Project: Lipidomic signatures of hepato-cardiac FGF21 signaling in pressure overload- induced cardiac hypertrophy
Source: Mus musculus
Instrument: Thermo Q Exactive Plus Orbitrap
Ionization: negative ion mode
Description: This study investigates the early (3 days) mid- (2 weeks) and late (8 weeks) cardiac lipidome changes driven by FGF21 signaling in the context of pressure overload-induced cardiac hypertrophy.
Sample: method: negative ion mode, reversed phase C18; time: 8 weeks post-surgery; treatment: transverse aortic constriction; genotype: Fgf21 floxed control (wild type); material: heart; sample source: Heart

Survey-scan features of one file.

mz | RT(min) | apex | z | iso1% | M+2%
611.034 | 6.00 | 7.3e4 | - | - | -
451.039 | 6.00 | 7.1e4 | - | - | -
239.014 | 6.00 | 6.7e4 | - | - | -
547.021 | 6.00 | 6.4e4 | - | - | -
152.996 | 6.00 | 6.2e4 | - | - | -
230.988 | 6.00 | 6.1e4 | - | - | -
822.567 | 6.01 | 1.4e5 | 1 | 37 | -
234.929 | 6.01 | 1.0e5 | - | - | -
222.999 | 6.01 | 7.2e4 | - | - | -
519.027 | 6.01 | 7.1e4 | - | - | -
226.994 | 6.01 | 6.7e4 | - | - | -
479.034 | 6.01 | 6.1e4 | - | - | -
515.015 | 6.01 | 5.9e4 | - | - | -
201.940 | 6.03 | 4.2e5 | - | - | -
533.042 | 6.03 | 7.3e4 | - | - | -
176.071 | 6.03 | 6.6e4 | - | - | -
465.018 | 6.03 | 6.5e4 | - | - | -
493.049 | 6.03 | 5.9e4 | - | - | -
991.557 | 6.04 | 1.1e5 | - | - | -
154.973 | 6.04 | 9.0e4 | - | - | -
238.932 | 6.04 | 7.4e4 | - | - | -
401.043 | 6.04 | 6.6e4 | - | - | -
415.022 | 6.04 | 6.4e4 | - | - | -
613.050 | 6.04 | 6.4e4 | - | - | -
817.558 | 6.05 | 1.0e5 | - | - | -
341.858 | 6.05 | 7.9e4 | - | - | -
403.022 | 6.05 | 6.7e4 | - | - | -
605.044 | 6.05 | 6.4e4 | - | - | -
268.986 | 6.05 | 6.1e4 | - | - | -
866.548 | 6.06 | 9.7e4 | - | - | -
281.005 | 6.06 | 6.5e4 | - | - | -
365.025 | 6.06 | 6.1e4 | - | - | -
236.930 | 6.07 | 1.6e5 | - | - | -
990.554 | 6.07 | 1.3e5 | - | - | -
232.929 | 6.07 | 7.6e4 | - | - | -
202.993 | 6.07 | 7.1e4 | - | - | -
235.930 | 6.07 | 7.0e4 | - | - | -
838.561 | 6.07 | 6.8e4 | - | - | -
1025.507 | 6.09 | 1.5e5 | 1 | 72 | 28
893.567 | 6.09 | 1.4e5 | 1 | 63 | -
355.020 | 6.09 | 1.1e5 | - | - | -
1024.508 | 6.09 | 9.9e4 | - | - | -
340.860 | 6.09 | 8.6e4 | - | - | -
188.997 | 6.09 | 8.5e4 | - | - | -
760.559 | 6.09 | 8.1e4 | - | - | -
383.016 | 6.09 | 7.2e4 | - | - | -
159.055 | 6.09 | 6.9e4 | - | - | -
251.140 | 6.09 | 6.0e4 | - | - | -
230.931 | 6.10 | 8.8e4 | - | - | -
337.030 | 6.10 | 8.3e4 | - | - | -
944.564 | 6.10 | 7.9e4 | 1 | 52 | -
579.028 | 6.10 | 7.0e4 | - | - | -
875.564 | 6.10 | 6.5e4 | - | - | -
515.052 | 6.10 | 6.1e4 | - | - | -
192.889 | 6.11 | 2.9e5 | - | - | -
838.541 | 6.11 | 1.6e5 | 1 | 46 | -
750.509 | 6.11 | 1.4e5 | 1 | 38 | -
180.988 | 6.11 | 8.8e4 | - | - | -
193.926 | 6.12 | 9.3e4 | - | - | -
279.172 | 6.12 | 9.2e4 | - | - | -
342.855 | 6.12 | 8.1e4 | - | - | -
836.581 | 6.12 | 7.6e4 | 1 | 73 | -
363.009 | 6.12 | 6.1e4 | - | - | -
859.588 | 6.13 | 4.1e5 | 1 | 65 | 20
843.593 | 6.13 | 4.0e5 | 1 | 57 | -
172.097 | 6.13 | 3.6e5 | - | - | -
178.857 | 6.13 | 1.3e5 | - | - | -
221.129 | 6.13 | 1.1e5 | - | - | -
763.604 | 6.13 | 1.0e5 | - | - | -
423.009 | 6.13 | 7.0e4 | - | - | -
231.005 | 6.13 | 6.3e4 | - | - | -
527.035 | 6.13 | 6.2e4 | - | - | -
823.625 | 6.13 | 6.0e4 | - | - | -
200.858 | 6.15 | 4.1e5 | - | - | -
746.611 | 6.15 | 1.5e5 | - | - | -
186.113 | 6.15 | 1.4e5 | - | - | -
839.620 | 6.15 | 1.3e5 | 1 | 68 | -
814.541 | 6.15 | 1.2e5 | 1 | 44 | -
207.878 | 6.15 | 1.0e5 | - | - | -
210.847 | 6.15 | 9.5e4 | - | - | -
187.097 | 6.15 | 7.2e4 | - | - | -
419.033 | 6.15 | 6.7e4 | - | - | -
429.037 | 6.15 | 6.2e4 | - | - | -
246.824 | 6.16 | 2.6e5 | - | - | -
242.906 | 6.16 | 1.6e5 | - | - | -
336.856 | 6.16 | 1.5e5 | - | - | -
240.825 | 6.16 | 1.4e5 | - | - | -
243.824 | 6.16 | 1.4e5 | - | - | -
244.823 | 6.16 | 1.3e5 | - | - | -
772.529 | 6.16 | 1.3e5 | - | - | -
437.023 | 6.16 | 8.2e4 | - | - | -
198.863 | 6.16 | 6.8e4 | - | - | -
433.012 | 6.16 | 6.5e4 | - | - | -
201.879 | 6.16 | 6.4e4 | - | - | -
934.456 | 6.17 | 3.5e5 | 1 | 53 | 58
177.859 | 6.17 | 2.7e5 | - | - | -
178.858 | 6.17 | 2.6e5 | - | - | -
201.858 | 6.17 | 1.8e5 | - | - | -
182.861 | 6.17 | 1.8e5 | - | - | -
209.849 | 6.17 | 1.4e5 | - | - | -
176.858 | 6.17 | 1.2e5 | - | - | -
245.824 | 6.17 | 1.0e5 | - | - | -
174.955 | 6.17 | 9.1e4 | - | - | -
259.001 | 6.17 | 8.7e4 | - | - | -
659.514 | 6.17 | 8.4e4 | - | - | -
334.855 | 6.17 | 8.1e4 | - | - | -
330.857 | 6.17 | 7.8e4 | - | - | -
161.912 | 6.17 | 7.8e4 | - | - | -
258.901 | 6.17 | 7.6e4 | - | - | -
431.016 | 6.17 | 7.5e4 | - | - | -
700.493 | 6.17 | 7.4e4 | - | - | -
870.439 | 6.17 | 7.4e4 | - | - | -
367.020 | 6.17 | 6.8e4 | - | - | -
181.856 | 6.17 | 6.5e4 | - | - | -
539.035 | 6.17 | 6.3e4 | - | - | -
823.534 | 6.17 | 6.1e4 | - | - | -
205.877 | 6.17 | 6.1e4 | - | - | -
937.454 | 6.19 | 2.8e5 | 1 | 56 | 24
212.849 | 6.19 | 1.9e5 | - | - | -
333.856 | 6.19 | 9.7e4 | - | - | -
211.849 | 6.19 | 9.4e4 | - | - | -
199.850 | 6.19 | 9.1e4 | - | - | -
1012.411 | 6.19 | 7.3e4 | - | - | -
856.511 | 6.20 | 8.3e4 | 1 | 51 | -
179.859 | 6.22 | 1.7e5 | - | - | -
746.613 | 6.22 | 1.6e5 | - | - | -
210.848 | 6.22 | 1.4e5 | - | - | -
182.856 | 6.22 | 1.2e5 | - | - | -
206.850 | 6.22 | 1.1e5 | - | - | -
992.461 | 6.22 | 9.3e4 | - | - | -
180.855 | 6.22 | 8.4e4 | - | - | -
832.423 | 6.22 | 7.8e4 | - | - | -
184.858 | 6.22 | 6.3e4 | - | - | -
587.036 | 6.22 | 6.1e4 | - | - | -
810.567 | 6.23 | 3.4e5 | 1 | 55 | 21
174.860 | 6.23 | 2.5e5 | - | - | -
248.826 | 6.23 | 9.0e4 | - | - | -
859.444 | 6.23 | 6.5e4 | - | - | -
176.857 | 6.23 | 6.1e4 | - | - | -
300.992 | 6.23 | 5.9e4 | - | - | -
595.023 | 6.24 | 6.8e4 | - | - | -
327.180 | 6.24 | 6.4e4 | - | - | -
627.029 | 6.24 | 6.0e4 | - | - | -
180.858 | 6.25 | 3.8e5 | - | - | -
759.519 | 6.25 | 2.9e5 | 1 | 41 | -
170.986 | 6.25 | 1.2e5 | - | - | -
214.846 | 6.25 | 8.6e4 | - | - | -
150.888 | 6.25 | 8.6e4 | - | - | -
413.026 | 6.25 | 7.1e4 | - | - | -
349.013 | 6.25 | 7.0e4 | - | - | -
523.023 | 6.25 | 6.1e4 | - | - | -
214.851 | 6.26 | 1.0e5 | - | - | -
381.020 | 6.26 | 9.8e4 | - | - | -
236.995 | 6.26 | 8.8e4 | - | - | -
331.023 | 6.26 | 7.3e4 | - | - | -
583.039 | 6.26 | 7.2e4 | - | - | -
231.931 | 6.26 | 6.9e4 | - | - | -
619.022 | 6.26 | 6.3e4 | - | - | -
563.016 | 6.26 | 6.3e4 | - | - | -
219.004 | 6.26 | 6.2e4 | - | - | -
663.049 | 6.26 | 6.2e4 | - | - | -
325.181 | 6.28 | 1.3e5 | - | - | -
561.037 | 6.28 | 7.7e4 | - | - | -
780.518 | 6.29 | 3.5e5 | 1 | 39 | -
789.696 | 6.29 | 2.8e5 | - | - | -
235.003 | 6.31 | 1.2e5 | - | - | -
218.988 | 6.31 | 1.2e5 | - | - | -
816.533 | 6.32 | 3.2e5 | - | - | -
830.496 | 6.32 | 1.7e5 | - | - | -
976.492 | 6.32 | 1.4e5 | - | - | -
303.233 | 6.32 | 1.0e5 | - | - | -
911.438 | 6.34 | 3.6e5 | - | - | -
190.887 | 6.34 | 3.1e5 | - | - | -
910.439 | 6.35 | 2.0e5 | - | - | -
746.614 | 6.35 | 1.9e5 | - | - | -
806.535 | 6.37 | 3.9e5 | - | - | -
767.543 | 6.37 | 3.1e5 | - | - | -
327.233 | 6.37 | 1.2e5 | - | - | -
763.199 | 6.37 | 1.1e5 | - | - | -
267.010 | 6.37 | 1.1e5 | - | - | -
860.440 | 6.38 | 3.2e5 | 1 | 58 | -
340.203 | 6.39 | 1.3e5 | - | - | -
193.926 | 6.39 | 8.7e4 | - | - | -
214.993 | 6.39 | 8.2e4 | - | - | -
171.019 | 6.39 | 6.9e4 | - | - | -
823.541 | 6.40 | 2.9e5 | - | - | -
943.394 | 6.40 | 2.6e5 | - | - | -
807.538 | 6.40 | 2.2e5 | - | - | -
912.440 | 6.40 | 2.1e5 | - | - | -
843.551 | 6.40 | 1.7e5 | - | - | -
846.439 | 6.41 | 1.5e5 | - | - | -
595.023 | 6.41 | 6.4e4 | - | - | -
758.514 | 6.43 | 4.3e5 | - | - | -
844.596 | 6.43 | 2.1e5 | - | - | -
819.538 | 6.43 | 2.0e5 | - | - | -
182.860 | 6.43 | 1.7e5 | - | - | -
179.856 | 6.43 | 1.2e5 | - | - | -
869.566 | 6.43 | 1.2e5 | - | - | -
182.855 | 6.43 | 9.9e4 | - | - | -
637.033 | 6.43 | 7.9e4 | - | - | -
180.988 | 6.43 | 7.7e4 | - | - | -
792.555 | 6.44 | 3.0e5 | 1 | 49 | -
820.423 | 6.44 | 1.9e5 | - | - | -
247.000 | 6.44 | 9.3e4 | - | - | -
178.858 | 6.46 | 3.0e5 | - | - | -
158.892 | 6.46 | 2.4e5 | - | - | -
179.859 | 6.46 | 2.0e5 | - | - | -
150.888 | 6.46 | 1.1e5 | - | - | -
206.850 | 6.46 | 1.1e5 | - | - | -
222.999 | 6.46 | 1.0e5 | - | - | -
580.495 | 6.49 | 1.5e5 | - | - | -
210.848 | 6.49 | 1.4e5 | - | - | -
176.858 | 6.49 | 1.2e5 | - | - | -
244.823 | 6.49 | 1.2e5 | - | - | -
211.849 | 6.49 | 9.5e4 | - | - | -
242.905 | 6.49 | 8.5e4 | - | - | -
252.990 | 6.49 | 7.1e4 | - | - | -
174.955 | 6.49 | 7.0e4 | - | - | -
507.028 | 6.49 | 6.0e4 | - | - | -
886.455 | 6.51 | 3.9e5 | - | - | -
818.535 | 6.51 | 3.8e5 | - | - | -
209.849 | 6.51 | 1.2e5 | - | - | -
709.647 | 6.51 | 1.2e5 | - | - | -
399.011 | 6.51 | 1.0e5 | - | - | -
937.454 | 6.53 | 3.3e5 | 1 | 89 | -
744.564 | 6.53 | 1.3e5 | - | - | -
200.997 | 6.53 | 1.1e5 | - | - | -
495.029 | 6.53 | 9.5e4 | - | - | -
919.401 | 6.54 | 2.2e5 | - | - | -
936.455 | 6.54 | 1.8e5 | - | - | -
601.051 | 6.54 | 8.1e4 | - | - | -
289.011 | 6.54 | 7.4e4 | - | - | -
511.040 | 6.54 | 7.1e4 | - | - | -
923.399 | 6.56 | 4.1e5 | 1 | 72 | 81
922.400 | 6.56 | 1.7e5 | - | - | -
927.403 | 6.56 | 1.5e5 | - | - | -
281.248 | 6.56 | 1.0e5 | - | - | -
233.004 | 6.56 | 1.0e5 | - | - | -
349.013 | 6.56 | 9.7e4 | - | - | -
509.044 | 6.56 | 7.7e4 | - | - | -
441.020 | 6.56 | 7.3e4 | - | - | -
249.019 | 6.56 | 6.3e4 | - | - | -
774.546 | 6.57 | 3.1e5 | - | - | -
906.551 | 6.57 | 1.8e5 | - | - | -
188.997 | 6.57 | 1.2e5 | - | - | -
333.018 | 6.57 | 9.0e4 | - | - | -
465.018 | 6.57 | 8.8e4 | - | - | -
457.032 | 6.57 | 7.2e4 | - | - | -
505.033 | 6.57 | 6.9e4 | - | - | -
868.536 | 6.59 | 2.4e5 | - | - | -
351.009 | 6.59 | 1.1e5 | - | - | -
233.154 | 6.59 | 1.0e5 | - | - | -
474.286 | 6.59 | 8.4e4 | - | - | -
331.022 | 6.59 | 7.0e4 | - | - | -
345.038 | 6.59 | 6.5e4 | - | - | -
255.233 | 6.60 | 1.6e5 | - | - | -
948.543 | 6.60 | 1.4e5 | - | - | -
832.551 | 6.60 | 1.1e5 | - | - | -
641.045 | 6.60 | 7.8e4 | - | - | -
365.006 | 6.60 | 7.2e4 | - | - | -
389.006 | 6.60 | 6.3e4 | - | - | -
819.553 | 6.61 | 2.9e5 | 1 | 45 | -
812.536 | 6.61 | 2.5e5 | - | - | -
279.233 | 6.61 | 1.9e5 | - | - | -
775.548 | 6.61 | 1.8e5 | - | - | -
870.548 | 6.61 | 1.5e5 | - | - | -
756.519 | 6.61 | 1.2e5 | - | - | -
561.037 | 6.61 | 9.6e4 | - | - | -
447.027 | 6.61 | 9.3e4 | - | - | -
234.929 | 6.61 | 8.6e4 | - | - | -
187.097 | 6.61 | 8.2e4 | - | - | -
160.973 | 6.61 | 7.4e4 | - | - | -
245.004 | 6.61 | 7.2e4 | - | - | -
159.893 | 6.62 | 3.7e5 | - | - | -
916.539 | 6.62 | 3.3e5 | 1 | 57 | -
159.978 | 6.62 | 9.7e4 | - | - | -
653.045 | 6.62 | 6.7e4 | - | - | -
231.005 | 6.62 | 6.6e4 | - | - | -
174.955 | 6.63 | 1.6e5 | - | - | -
230.931 | 6.63 | 1.1e5 | - | - | -
423.009 | 6.63 | 8.9e4 | - | - | -
657.056 | 6.63 | 8.5e4 | - | - | -
625.050 | 6.63 | 8.3e4 | - | - | -
751.544 | 6.63 | 6.8e4 | - | - | -
481.013 | 6.63 | 6.7e4 | - | - | -
203.940 | 6.65 | 2.0e5 | - | - | -
415.022 | 6.65 | 1.0e5 | - | - | -
259.001 | 6.65 | 9.9e4 | - | - | -
363.009 | 6.65 | 8.5e4 | - | - | -
172.889 | 6.65 | 7.2e4 | - | - | -
154.991 | 6.65 | 7.1e4 | - | - | -
238.932 | 6.65 | 7.0e4 | - | - | -
453.018 | 6.65 | 7.0e4 | - | - | -
641.025 | 6.65 | 6.7e4 | - | - | -
477.038 | 6.65 | 6.4e4 | - | - | -
455.014 | 6.65 | 6.1e4 | - | - | -
369.036 | 6.65 | 5.9e4 | - | - | -
158.892 | 6.67 | 2.9e5 | - | - | -
951.491 | 6.67 | 2.7e5 | 1 | 70 | -
221.878 | 6.67 | 1.6e5 | - | - | -
164.888 | 6.67 | 1.3e5 | - | - | -
273.017 | 6.67 | 1.1e5 | - | - | -
176.886 | 6.67 | 1.0e5 | - | - | -
235.000 | 6.67 | 8.9e4 | - | - | -
766.540 | 6.67 | 8.6e4 | - | - | -
387.027 | 6.67 | 8.5e4 | - | - | -
697.050 | 6.67 | 7.3e4 | - | - | -
541.031 | 6.67 | 6.5e4 | - | - | -
661.032 | 6.67 | 6.3e4 | - | - | -
601.031 | 6.67 | 6.3e4 | - | - | -
161.884 | 6.68 | 3.9e5 | 1 | 20 | -
161.893 | 6.68 | 3.1e5 | - | - | -
206.942 | 6.68 | 2.4e5 | - | - | -
200.939 | 6.68 | 2.1e5 | - | - | -
709.647 | 6.68 | 1.0e5 | 1 | 40 | -
583.040 | 6.68 | 9.2e4 | - | - | -
405.018 | 6.68 | 8.1e4 | - | - | -
545.026 | 6.68 | 7.7e4 | - | - | -
525.019 | 6.68 | 7.3e4 | - | - | -
559.021 | 6.68 | 7.2e4 | - | - | -
233.930 | 6.68 | 7.1e4 | - | - | -
609.039 | 6.68 | 6.5e4 | - | - | -
591.048 | 6.68 | 6.3e4 | - | - | -
202.939 | 6.70 | 3.4e5 | - | - | -
201.940 | 6.70 | 3.2e5 | - | - | -
437.023 | 6.70 | 1.1e5 | - | - | -
501.036 | 6.70 | 7.1e4 | - | - | -
577.032 | 6.70 | 7.0e4 | - | - | -
308.998 | 6.70 | 6.9e4 | - | - | -
224.995 | 6.70 | 6.7e4 | - | - | -
180.988 | 6.70 | 6.7e4 | - | - | -
647.053 | 6.70 | 6.6e4 | - | - | -
279.006 | 6.70 | 6.4e4 | - | - | -
331.023 | 6.70 | 6.1e4 | - | - | -
688.493 | 6.71 | 1.9e5 | 1 | 42 | -
844.596 | 6.71 | 1.6e5 | - | - | -
236.930 | 6.71 | 1.4e5 | - | - | -
696.498 | 6.71 | 1.3e5 | 1 | 63 | -
533.043 | 6.71 | 9.7e4 | - | - | -
229.009 | 6.71 | 8.7e4 | - | - | -
551.033 | 6.71 | 8.4e4 | - | - | -
262.995 | 6.71 | 8.0e4 | - | - | -
451.039 | 6.71 | 7.9e4 | - | - | -
236.995 | 6.71 | 7.7e4 | - | - | -
171.019 | 6.71 | 7.5e4 | - | - | -
283.001 | 6.71 | 7.5e4 | - | - | -
543.047 | 6.71 | 6.6e4 | - | - | -
623.034 | 6.71 | 6.3e4 | - | - | -
198.941 | 6.73 | 3.4e5 | - | - | -
243.077 | 6.73 | 1.1e5 | - | - | -
515.015 | 6.73 | 8.7e4 | - | - | -
693.038 | 6.73 | 8.6e4 | - | - | -
291.007 | 6.73 | 8.5e4 | - | - | -
315.008 | 6.73 | 6.8e4 | - | - | -
321.018 | 6.73 | 6.8e4 | - | - | -
585.057 | 6.73 | 6.0e4 | - | - | -
311.164 | 6.74 | 1.0e5 | - | - | -
300.992 | 6.74 | 6.8e4 | - | - | -
345.018 | 6.74 | 6.6e4 | - | - | -
176.997 | 6.74 | 6.2e4 | - | - | -
222.878 | 6.75 | 3.0e5 | - | - | -
948.471 | 6.75 | 2.3e5 | 1 | 69 | -
708.498 | 6.75 | 1.6e5 | 1 | 59 | -
822.567 | 6.75 | 7.9e4 | 1 | 67 | -
575.053 | 6.75 | 6.1e4 | - | - | -
250.995 | 6.76 | 1.0e5 | - | - | -
212.997 | 6.76 | 7.6e4 | - | - | -
629.025 | 6.76 | 6.3e4 | - | - | -
943.557 | 6.77 | 1.2e5 | - | - | -
838.552 | 6.77 | 1.2e5 | - | - | -
365.025 | 6.77 | 8.0e4 | - | - | -
195.006 | 6.77 | 7.4e4 | - | - | -
964.466 | 6.77 | 6.8e4 | - | - | -
319.002 | 6.77 | 6.2e4 | - | - | -
295.001 | 6.77 | 6.2e4 | - | - | -
894.551 | 6.78 | 1.1e5 | - | - | -
805.503 | 6.78 | 9.4e4 | - | - | -
691.042 | 6.78 | 6.9e4 | - | - | -
823.625 | 6.78 | 6.0e4 | - | - | -
768.556 | 6.80 | 3.3e5 | 1 | 45 | 21
854.429 | 6.80 | 1.4e5 | 1 | 55 | -
976.507 | 6.80 | 1.0e5 | - | - | -
539.034 | 6.80 | 7.3e4 | - | - | -
1024.427 | 6.80 | 6.8e4 | - | - | -
597.019 | 6.80 | 6.8e4 | - | - | -
912.388 | 6.80 | 6.4e4 | - | - | -
595.023 | 6.80 | 5.9e4 | - | - | -
977.507 | 6.81 | 1.7e5 | 1 | 63 | -
913.390 | 6.81 | 1.5e5 | - | - | -
845.567 | 6.81 | 1.4e5 | - | - | -
874.561 | 6.81 | 1.1e5 | 1 | 77 | -
910.390 | 6.81 | 1.1e5 | - | - | -
818.549 | 6.81 | 9.6e4 | - | - | -
247.000 | 6.81 | 9.0e4 | - | - | -
1026.426 | 6.81 | 8.5e4 | - | - | -
469.030 | 6.81 | 8.0e4 | - | - | -
479.034 | 6.81 | 7.8e4 | - | - | -
565.049 | 6.81 | 7.2e4 | - | - | -
274.996 | 6.81 | 6.3e4 | - | - | -
824.546 | 6.81 | 6.0e4 | - | - | -
